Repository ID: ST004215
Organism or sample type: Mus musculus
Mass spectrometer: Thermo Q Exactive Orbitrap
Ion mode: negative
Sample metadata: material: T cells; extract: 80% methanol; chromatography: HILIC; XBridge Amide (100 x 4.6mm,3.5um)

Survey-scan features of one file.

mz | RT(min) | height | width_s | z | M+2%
187.0378 | 7.95 | 1.1e5 | 20 | - | -
256.0593 | 7.95 | 8.9e4 | 25 | - | -
214.0486 | 7.95 | 4.9e4 | 72 | - | -
205.0726 | 7.95 | 4.0e4 | 39 | - | -
157.1234 | 7.95 | 3.7e4 | 74 | - | -
88.9373 | 7.97 | 3.2e5 | 10 | - | -
129.9330 | 7.97 | 2.0e5 | 10 | - | -
127.8848 | 7.97 | 1.6e5 | 18 | - | -
119.0391 | 7.97 | 7.5e4 | 52 | - | -
156.9976 | 7.97 | 6.8e4 | 45 | - | -
131.0763 | 7.97 | 6.1e4 | 52 | - | -
115.9416 | 7.97 | 5.8e4 | 24 | - | -
190.0506 | 7.97 | 4.8e4 | 62 | - | -
208.0737 | 7.97 | 4.5e4 | 45 | - | -
157.0699 | 7.97 | 3.9e4 | 50 | - | -
164.0387 | 7.97 | 3.5e4 | 57 | - | -
100.0402 | 7.97 | 2.9e4 | 10 | - | -
123.0335 | 7.97 | 2.7e4 | 17 | - | -
130.0471 | 8.00 | 1.9e5 | 25 | - | -
99.0199 | 8.00 | 8.7e4 | 50 | - | -
159.0298 | 8.00 | 5.8e4 | 17 | - | -
258.0562 | 8.00 | 4.3e4 | 17 | - | -
118.9999 | 8.00 | 3.7e4 | 107 | - | -
126.0038 | 8.03 | 3.9e4 | 18 | - | -
208.9345 | 8.03 | 3.6e4 | 8 | - | -
132.8678 | 8.03 | 3.1e4 | 37 | - | -
90.0306 | 8.06 | 5.8e4 | 7 | - | -
123.0201 | 8.06 | 5.2e4 | 62 | - | -
62.0213 | 8.06 | 4.7e4 | 77 | - | -
187.0513 | 8.06 | 3.9e4 | 17 | - | -
152.0434 | 8.06 | 3.3e4 | 29 | - | -
89.0153 | 8.08 | 1.4e5 | 22 | - | -
86.0251 | 8.08 | 4.7e4 | 27 | - | -
147.0493 | 8.08 | 3.6e4 | 10 | - | -
119.0543 | 8.08 | 3.4e4 | 18 | - | -
132.9541 | 8.11 | 4.2e4 | 8 | - | -
176.0388 | 8.11 | 4.1e4 | 39 | - | -
288.7781 | 8.11 | 3.7e4 | 12 | - | -
170.0823 | 8.11 | 3.1e4 | 15 | - | -
129.7771 | 8.11 | 2.8e4 | 20 | - | -
